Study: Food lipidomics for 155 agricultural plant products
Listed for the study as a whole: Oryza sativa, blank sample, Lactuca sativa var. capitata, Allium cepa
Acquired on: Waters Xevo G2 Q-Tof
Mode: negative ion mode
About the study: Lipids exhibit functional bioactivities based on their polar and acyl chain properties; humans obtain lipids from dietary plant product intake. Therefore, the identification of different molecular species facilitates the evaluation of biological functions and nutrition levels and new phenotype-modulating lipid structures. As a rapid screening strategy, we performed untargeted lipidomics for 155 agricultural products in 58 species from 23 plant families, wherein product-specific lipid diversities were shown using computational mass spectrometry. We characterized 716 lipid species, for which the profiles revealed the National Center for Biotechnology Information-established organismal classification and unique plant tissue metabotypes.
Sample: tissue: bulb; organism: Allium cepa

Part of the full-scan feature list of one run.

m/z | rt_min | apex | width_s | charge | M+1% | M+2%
109.040 | 7.09 | 1.0e3 | 2 | - | - | -
1447.957 | 7.09 | 8.4e2 | 8 | - | - | -
669.448 | 7.10 | 1.6e3 | 13 | 1 | 35 | -
1448.967 | 7.15 | 6.8e2 | 1 | - | - | -
1062.849 | 7.16 | 2.0e3 | 3 | 1 | 72 | 34
870.623 | 7.16 | 7.5e2 | 2 | - | - | -
1088.856 | 7.16 | 9.4e2 | 4 | 1 | 55 | -
697.472 | 7.16 | 8.0e2 | 1 | - | - | -
197.807 | 7.18 | 7.4e2 | 6 | - | - | -
1062.841 | 7.18 | 2.0e3 | 6 | - | - | -
671.462 | 7.18 | 7.5e2 | 7 | - | - | -
144.882 | 7.21 | 7.1e2 | 6 | - | - | -
671.464 | 7.22 | 6.4e2 | 1 | 1 | 42 | -
671.467 | 7.26 | 6.5e2 | 5 | - | - | -
1089.864 | 7.29 | 2.6e3 | 6 | 1 | 39 | -
197.807 | 7.30 | 1.0e3 | 4 | - | - | -
1088.859 | 7.31 | 3.4e3 | 5 | - | - | -
180.840 | 7.38 | 1.1e3 | 12 | - | - | -
176.843 | 7.41 | 1.4e3 | 12 | - | - | -
1065.861 | 7.42 | 8.1e2 | 5 | - | - | -
669.450 | 7.44 | 1.2e3 | 6 | - | - | -
1064.862 | 7.45 | 1.1e3 | 5 | - | - | -
180.836 | 7.47 | 1.5e3 | 3 | - | - | -
109.040 | 7.50 | 1.1e3 | 3 | - | - | -
158.975 | 7.51 | 1.2e3 | 17 | - | - | -
669.448 | 7.51 | 1.1e3 | 3 | - | - | -
943.754 | 7.51 | 8.3e2 | 3 | - | - | -
195.810 | 7.52 | 6.5e2 | 3 | - | - | -
943.772 | 7.53 | 6.8e2 | 3 | 1 | 52 | -
1090.875 | 7.53 | 6.8e3 | 6 | - | - | -
1091.879 | 7.55 | 5.1e3 | 5 | 1 | 43 | -
1188.838 | 7.56 | 6.5e2 | 4 | 1 | 62 | -
100.931 | 7.57 | 1.1e3 | 4 | - | - | -
671.460 | 7.59 | 7.6e2 | 8 | 1 | 32 | -
180.838 | 7.61 | 9.5e2 | 3 | - | - | -
106.040 | 7.62 | 6.6e2 | 2 | - | - | -
176.842 | 7.62 | 1.6e3 | 14 | - | - | -
100.933 | 7.65 | 1.7e3 | 34 | - | - | -
1117.889 | 7.65 | 1.4e3 | 5 | - | - | -
693.448 | 7.66 | 1.0e3 | 2 | - | - | -
1066.879 | 7.68 | 8.0e2 | 1 | - | - | -
1116.886 | 7.69 | 1.7e3 | 5 | - | - | -
1090.865 | 7.69 | 6.6e2 | 2 | - | - | -
221.839 | 7.71 | 6.8e2 | 3 | - | - | -
1449.979 | 7.72 | 6.7e2 | 2 | - | - | -
158.974 | 7.72 | 1.2e3 | 21 | - | - | -
197.807 | 7.74 | 8.9e2 | 5 | - | - | -
695.468 | 7.74 | 6.4e2 | 2 | - | - | -
1093.891 | 7.77 | 2.3e3 | 6 | - | - | -
1094.883 | 7.79 | 1.0e3 | 2 | - | - | -
671.455 | 7.80 | 6.5e2 | 2 | - | - | -
669.450 | 7.81 | 1.2e3 | 13 | - | - | -
1092.888 | 7.81 | 3.0e3 | 5 | - | - | -
669.439 | 7.82 | 9.1e2 | 2 | - | - | -
671.467 | 7.89 | 1.0e3 | 1 | - | - | -
1119.909 | 7.90 | 2.7e3 | 7 | - | - | -
109.039 | 7.90 | 1.3e3 | 2 | - | - | -
1120.910 | 7.91 | 1.1e3 | 6 | - | - | -
1118.902 | 7.92 | 3.4e3 | 6 | - | - | -
971.792 | 7.96 | 9.6e2 | 5 | - | - | -
671.458 | 7.97 | 6.7e2 | 5 | - | - | -
197.807 | 7.98 | 7.0e2 | 8 | - | - | -
199.805 | 7.99 | 7.8e2 | 2 | - | - | -
109.040 | 8.00 | 1.0e3 | 3 | - | - | -
180.839 | 8.02 | 1.1e3 | 5 | - | - | -
671.462 | 8.05 | 9.6e2 | 2 | - | - | -
180.839 | 8.10 | 1.2e3 | 9 | - | - | -
158.974 | 8.10 | 1.2e3 | 2 | - | - | -
197.805 | 8.13 | 7.9e2 | 3 | - | - | -
219.843 | 8.14 | 6.7e2 | 5 | - | - | -
1121.925 | 8.15 | 1.0e3 | 7 | - | - | -
195.811 | 8.15 | 6.5e2 | 3 | - | - | -
1120.926 | 8.17 | 1.5e3 | 8 | - | - | -
176.842 | 8.19 | 1.4e3 | 17 | - | - | -
134.035 | 8.23 | 6.9e2 | 2 | - | - | -
197.808 | 8.24 | 7.1e2 | 8 | - | - | -
671.463 | 8.26 | 8.7e2 | 8 | - | - | -
219.843 | 8.31 | 6.9e2 | 4 | - | - | -
671.463 | 8.36 | 7.5e2 | 2 | - | - | -
180.837 | 8.40 | 1.4e3 | 3 | - | - | -
180.839 | 8.42 | 9.6e2 | 12 | - | - | -
144.882 | 8.45 | 6.4e2 | 5 | - | - | -
670.449 | 8.46 | 7.0e2 | 3 | - | - | -
669.451 | 8.49 | 1.3e3 | 26 | - | - | -
197.806 | 8.52 | 7.1e2 | 11 | - | - | -
180.836 | 8.57 | 7.4e2 | 2 | - | - | -
219.845 | 8.57 | 7.9e2 | 3 | - | - | -
109.039 | 8.59 | 1.3e3 | 4 | - | - | -
197.809 | 8.59 | 6.5e2 | 5 | - | - | -
669.451 | 8.60 | 1.1e3 | 6 | - | - | -
195.809 | 8.61 | 6.8e2 | 11 | - | - | -
671.470 | 8.65 | 7.2e2 | 3 | - | - | -
197.805 | 8.65 | 6.7e2 | 3 | - | - | -
195.811 | 8.67 | 7.7e2 | 2 | - | - | -
178.840 | 8.68 | 2.0e3 | 5 | - | - | -
669.454 | 8.72 | 1.0e3 | 3 | 1 | 45 | -
671.470 | 8.77 | 7.3e2 | 6 | - | - | -
691.426 | 8.82 | 8.0e2 | 2 | - | - | -
176.842 | 8.87 | 1.8e3 | 27 | - | - | -
671.463 | 8.87 | 9.0e2 | 5 | - | - | -
